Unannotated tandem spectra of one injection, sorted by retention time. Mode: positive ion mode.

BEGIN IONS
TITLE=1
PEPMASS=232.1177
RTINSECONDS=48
85.031 58
119.081 56
137.057 40
155.072 42
164.920 64
186.109 52
213.919 48
217.112 56
232.118 100
END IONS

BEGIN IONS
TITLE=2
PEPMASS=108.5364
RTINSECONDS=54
87.004 28
97.516 43
98.511 100
99.012 29
99.529 37
END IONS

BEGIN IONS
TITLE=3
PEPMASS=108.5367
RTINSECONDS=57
89.508 18
90.947 15
98.511 100
98.729 9
99.515 13
99.855 9
106.524 17
END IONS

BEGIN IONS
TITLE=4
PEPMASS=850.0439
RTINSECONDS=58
228.914 27
233.976 17
297.943 17
319.935 26
320.913 20
329.979 28
405.852 17
431.946 25
451.962 21
471.966 24
486.807 32
528.255 23
549.249 19
553.992 18
566.953 15
584.924 19
642.336 19
647.794 19
675.973 30
690.014 24
698.952 19
727.727 18
739.849 21
742.657 18
763.941 18
808.003 100
809.008 25
810.011 22
END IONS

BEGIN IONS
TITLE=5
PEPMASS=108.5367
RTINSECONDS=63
77.207 5
90.666 63
94.206 53
96.015 26
98.512 100
100.565 12
102.945 44
END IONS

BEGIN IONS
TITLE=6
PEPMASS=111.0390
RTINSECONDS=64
88.025 65
91.026 51
96.009 65
99.016 100
101.851 37
END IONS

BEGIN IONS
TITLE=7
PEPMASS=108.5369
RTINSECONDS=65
87.004 31
89.506 15
90.525 22
96.012 20
97.522 21
98.511 100
99.379 7
100.370 7
END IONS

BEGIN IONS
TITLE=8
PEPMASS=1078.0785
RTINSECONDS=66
107.981 38
154.093 23
156.986 41
157.048 13
157.085 100
174.089 3
303.009 23
431.933 15
489.900 20
537.185 3
564.915 19
565.894 21
625.077 7
634.766 28
635.017 31
782.565 15
797.186 12
899.591 30
901.989 20
921.998 12
925.031 35
943.987 15
986.986 8
1031.340 34
1057.616 3
END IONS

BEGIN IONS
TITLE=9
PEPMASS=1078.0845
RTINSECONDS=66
156.822 11
157.084 100
157.143 20
160.982 31
213.137 30
288.109 29
339.933 22
462.701 41
470.960 43
515.017 24
563.971 22
573.814 26
582.950 28
597.010 24
708.720 20
743.037 25
780.381 42
815.140 10
893.282 26
901.130 28
903.447 28
919.410 29
924.638 33
943.966 28
962.002 29
990.761 31
1016.911 13
1029.094 17
END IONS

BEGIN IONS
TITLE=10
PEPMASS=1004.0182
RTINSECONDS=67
80.949 26
157.081 18
158.089 36
273.191 29
287.101 43
288.089 34
425.947 27
436.835 35
488.748 19
602.726 19
619.973 31
631.315 24
639.694 31
641.767 23
702.742 28
719.967 31
757.806 27
768.933 39
784.540 20
868.889 34
912.198 23
927.554 23
935.690 44
943.987 100
944.051 31
945.005 23
945.671 18
945.977 40
END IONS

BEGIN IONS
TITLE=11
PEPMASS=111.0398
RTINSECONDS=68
79.017 42
87.003 100
88.021 39
96.013 42
99.010 36
100.034 33
END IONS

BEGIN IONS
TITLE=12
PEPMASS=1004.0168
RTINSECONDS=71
86.110 47
154.095 49
287.111 54
335.243 37
424.852 30
484.923 44
492.689 33
534.713 31
589.095 50
594.070 49
620.949 41
786.919 42
814.600 29
830.346 16
866.634 41
870.418 24
893.959 47
914.756 23
915.189 22
930.522 23
943.980 100
944.036 41
944.979 32
945.031 96
945.151 27
945.985 35
951.107 25
1001.118 32
END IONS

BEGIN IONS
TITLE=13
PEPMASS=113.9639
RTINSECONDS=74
97.005 80
110.905 11
113.966 100
END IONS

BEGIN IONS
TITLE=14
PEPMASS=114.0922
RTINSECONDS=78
96.964 29
114.090 100
END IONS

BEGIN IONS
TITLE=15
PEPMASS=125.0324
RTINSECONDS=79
75.944 60
106.003 66
106.945 57
106.992 100
107.068 27
108.043 55
125.030 67
END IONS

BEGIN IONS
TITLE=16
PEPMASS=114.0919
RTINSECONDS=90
113.068 6
114.025 8
114.091 100
114.114 7
END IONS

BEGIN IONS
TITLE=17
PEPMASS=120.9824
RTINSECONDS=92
79.018 29
84.960 54
97.026 41
102.972 100
120.983 34
END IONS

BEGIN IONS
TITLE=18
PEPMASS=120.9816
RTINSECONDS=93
84.959 100
88.023 53
97.025 56
104.978 39
105.072 32
END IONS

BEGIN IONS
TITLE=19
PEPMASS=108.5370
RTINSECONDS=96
87.004 71
96.007 100
99.857 24
104.094 8
END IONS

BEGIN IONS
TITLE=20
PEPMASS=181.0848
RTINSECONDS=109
88.935 75
97.967 48
113.962 100
139.986 68
141.958 47
157.971 73
159.966 70
163.036 56
165.111 53
END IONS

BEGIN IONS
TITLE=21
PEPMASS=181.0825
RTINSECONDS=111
97.964 22
99.040 6
113.962 22
121.971 19
131.975 31
141.959 22
150.870 10
157.974 16
159.973 24
162.010 21
162.924 27
162.995 30
163.940 28
177.969 22
181.080 100
END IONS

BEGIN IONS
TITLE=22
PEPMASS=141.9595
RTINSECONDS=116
101.008 30
107.087 100
118.962 70
120.041 88
124.977 15
END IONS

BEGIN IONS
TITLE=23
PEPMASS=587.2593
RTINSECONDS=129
201.051 26
217.979 21
219.099 22
221.042 29
227.035 19
246.878 22
253.106 26
268.101 23
273.043 26
279.071 21
297.142 41
310.110 23
311.163 22
314.165 22
315.149 21
327.129 21
329.127 30
351.062 24
391.119 21
450.187 33
450.674 19
451.181 21
513.051 23
514.164 27
517.238 21
525.778 22
585.369 24
587.257 100
END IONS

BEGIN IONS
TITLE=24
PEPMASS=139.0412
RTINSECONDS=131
84.965 55
85.025 14
102.970 93
116.967 38
120.985 100
END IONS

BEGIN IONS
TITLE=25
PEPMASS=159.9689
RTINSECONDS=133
89.939 20
113.964 18
115.982 23
117.051 22
130.958 21
141.091 36
141.957 26
142.103 17
143.072 16
144.003 32
159.967 100
END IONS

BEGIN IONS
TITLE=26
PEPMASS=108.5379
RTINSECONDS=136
87.007 49
89.512 25
97.518 32
98.512 100
END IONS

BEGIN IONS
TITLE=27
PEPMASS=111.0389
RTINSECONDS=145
79.017 56
87.005 56
88.024 72
96.013 44
97.028 100
99.013 82
105.019 54
END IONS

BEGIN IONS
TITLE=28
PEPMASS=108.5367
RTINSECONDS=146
87.004 100
96.009 14
98.921 38
99.048 20
END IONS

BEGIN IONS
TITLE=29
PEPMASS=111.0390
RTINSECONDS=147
79.017 16
83.090 85
87.006 100
87.972 29
88.025 74
95.999 72
97.028 96
99.013 80
100.113 74
END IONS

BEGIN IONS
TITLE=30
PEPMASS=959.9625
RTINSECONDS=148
175.032 40
185.041 54
241.118 50
283.137 42
301.205 53
334.098 37
479.959 39
485.913 33
487.979 35
513.894 34
521.851 40
529.088 52
566.953 47
607.166 35
636.962 67
653.118 43
655.589 36
720.095 34
771.112 35
789.112 45
825.959 38
854.156 34
855.149 56
873.465 34
912.383 47
912.726 38
957.995 66
959.957 100
END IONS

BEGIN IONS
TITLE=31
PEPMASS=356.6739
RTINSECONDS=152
120.084 100
159.085 24
163.077 18
218.881 25
222.069 4
249.185 10
249.223 13
254.121 20
271.131 10
297.058 28
305.151 18
322.190 16
329.200 14
332.182 20
339.329 34
348.163 39
354.157 27
355.137 20
END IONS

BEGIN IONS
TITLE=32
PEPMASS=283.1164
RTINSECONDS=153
95.088 30
121.064 30
150.136 44
241.050 29
269.301 28
283.115 100
END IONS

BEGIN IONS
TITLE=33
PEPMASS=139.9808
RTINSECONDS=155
79.052 54
95.088 23
98.957 54
103.973 38
116.967 37
121.973 39
127.957 34
139.980 100
END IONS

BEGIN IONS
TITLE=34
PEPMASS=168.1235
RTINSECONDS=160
139.981 27
148.976 28
151.024 21
151.095 100
END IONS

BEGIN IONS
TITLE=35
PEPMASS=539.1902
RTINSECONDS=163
137.061 17
159.088 15
176.043 23
196.060 23
228.932 17
237.014 18
245.892 19
250.917 26
299.107 23
305.203 15
319.018 24
325.240 16
336.019 24
407.179 18
467.790 16
473.188 15
477.153 18
480.211 15
487.083 20
491.031 18
494.027 16
503.755 23
517.975 16
519.012 27
524.292 20
528.827 16
531.009 18
539.188 100
END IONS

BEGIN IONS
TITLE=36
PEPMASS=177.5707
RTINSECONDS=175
81.069 27
97.965 45
97.990 28
111.083 100
112.087 30
112.956 25
129.935 48
142.015 28
143.055 28
144.013 33
152.067 25
153.048 24
153.117 10
157.056 13
158.960 31
158.985 16
159.977 30
160.035 21
166.060 54
169.959 48
173.002 28
175.071 27
END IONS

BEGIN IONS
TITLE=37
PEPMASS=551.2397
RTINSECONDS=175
111.080 34
165.099 33
167.063 32
185.022 32
185.065 37
193.077 35
260.197 32
269.114 73
270.103 36
271.104 35
277.118 32
279.134 65
287.131 57
288.133 34
292.118 33
293.121 32
295.135 33
295.162 46
298.134 47
354.168 33
446.233 34
484.039 40
491.168 37
500.117 38
507.245 34
508.994 35
527.011 47
551.241 100
END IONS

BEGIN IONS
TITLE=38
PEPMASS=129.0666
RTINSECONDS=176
83.743 8
84.046 32
97.519 44
98.513 100
106.347 42
110.022 58
129.068 78
END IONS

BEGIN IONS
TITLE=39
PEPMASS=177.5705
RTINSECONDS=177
101.951 40
111.080 44
112.081 37
159.005 35
159.968 100
160.037 44
161.130 37
163.079 42
END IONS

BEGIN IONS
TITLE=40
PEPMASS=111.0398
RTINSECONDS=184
87.003 100
88.023 73
93.040 86
96.009 96
99.013 91
99.944 84
111.043 83
END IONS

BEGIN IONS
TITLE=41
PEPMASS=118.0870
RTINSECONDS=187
99.946 11
118.087 100
END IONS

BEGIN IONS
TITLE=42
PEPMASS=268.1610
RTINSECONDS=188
121.064 80
121.101 100
127.151 80
170.034 10
223.128 66
249.154 59
251.261 43
268.161 79
END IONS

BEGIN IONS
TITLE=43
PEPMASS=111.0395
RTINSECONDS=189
87.002 100
97.031 38
99.017 43
END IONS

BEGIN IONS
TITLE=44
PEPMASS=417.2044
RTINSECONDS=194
104.029 15
158.047 15
167.074 15
182.061 17
184.053 16
190.034 13
190.061 13
193.088 17
200.039 23
200.086 14
205.085 16
207.061 14
225.119 16
242.059 13
246.116 13
263.078 13
265.087 13
291.096 14
296.168 13
303.102 100
303.199 15
307.099 16
330.106 34
333.666 14
368.130 14
401.156 25
401.200 13
417.204 34
END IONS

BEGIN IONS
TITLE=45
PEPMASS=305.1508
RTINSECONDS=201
76.038 21
105.070 29
113.066 12
122.109 31
133.048 24
138.062 36
139.058 58
149.095 14
162.029 30
179.052 18
181.055 35
196.116 17
199.168 30
245.135 100
251.132 21
267.198 16
269.177 30
285.274 24
286.182 25
289.268 18
293.087 28
END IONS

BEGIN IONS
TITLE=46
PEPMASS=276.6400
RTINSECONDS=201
88.039 42
104.052 43
135.083 31
177.812 6
183.131 66
192.089 60
194.161 49
198.114 69
203.075 34
207.125 64
216.965 60
227.137 39
232.180 100
233.098 92
236.110 49
240.042 32
245.067 53
257.150 59
257.251 54
258.250 29
259.187 58
260.134 71
260.219 17
261.249 50
267.091 49
268.138 62
END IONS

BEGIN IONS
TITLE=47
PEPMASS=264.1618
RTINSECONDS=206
99.050 39
125.132 53
143.148 82
172.096 63
205.086 48
218.193 45
227.125 43
247.137 50
247.159 100
247.197 88
247.222 29
248.138 50
248.799 23
249.135 38
264.160 46
END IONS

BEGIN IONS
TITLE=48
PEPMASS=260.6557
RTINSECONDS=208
76.038 20
116.016 33
117.019 45
130.084 34
144.015 33
144.103 28
157.111 42
162.019 25
181.154 50
187.135 39
187.831 26
191.153 51
200.126 36
200.919 28
202.962 33
209.116 43
209.144 100
214.806 4
219.093 42
225.146 50
227.127 38
243.147 36
245.130 36
245.151 64
249.119 53
251.094 51
252.128 7
258.177 39
END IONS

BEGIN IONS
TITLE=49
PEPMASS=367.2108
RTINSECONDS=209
162.025 19
177.033 47
184.077 56
191.129 44
243.098 36
251.125 67
252.125 42
254.108 24
259.120 41
265.148 36
269.112 29
280.191 10
293.138 37
293.196 50
297.069 34
302.075 31
307.346 5
313.197 38
333.139 36
348.089 39
365.154 31
365.188 26
367.207 100
END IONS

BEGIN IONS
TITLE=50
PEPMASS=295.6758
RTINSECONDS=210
85.027 83
100.085 47
116.017 25
121.037 54
144.101 43
157.101 30
158.962 57
162.024 37
162.114 41
167.066 36
195.176 31
207.162 100
208.063 39
213.233 17
228.132 43
236.152 63
239.956 49
245.132 34
251.198 34
253.715 25
255.159 32
256.166 40
261.169 38
276.186 30
277.148 35
280.055 29
END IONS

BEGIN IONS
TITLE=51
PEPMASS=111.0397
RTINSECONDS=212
79.016 79
87.002 68
88.022 62
95.995 79
97.029 73
99.013 100
99.884 37
106.067 19
109.021 53
END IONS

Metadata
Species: Homo sapiens
Mass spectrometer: maXis
Study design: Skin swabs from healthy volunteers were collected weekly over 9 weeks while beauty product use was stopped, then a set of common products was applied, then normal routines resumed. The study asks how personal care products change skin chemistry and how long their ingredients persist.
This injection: material: skin swab, Armpit; method: C18 positive ESI, maXis Q-TOF; treatment: personal products resumed; clinical group: healthy; time: week 9
Title: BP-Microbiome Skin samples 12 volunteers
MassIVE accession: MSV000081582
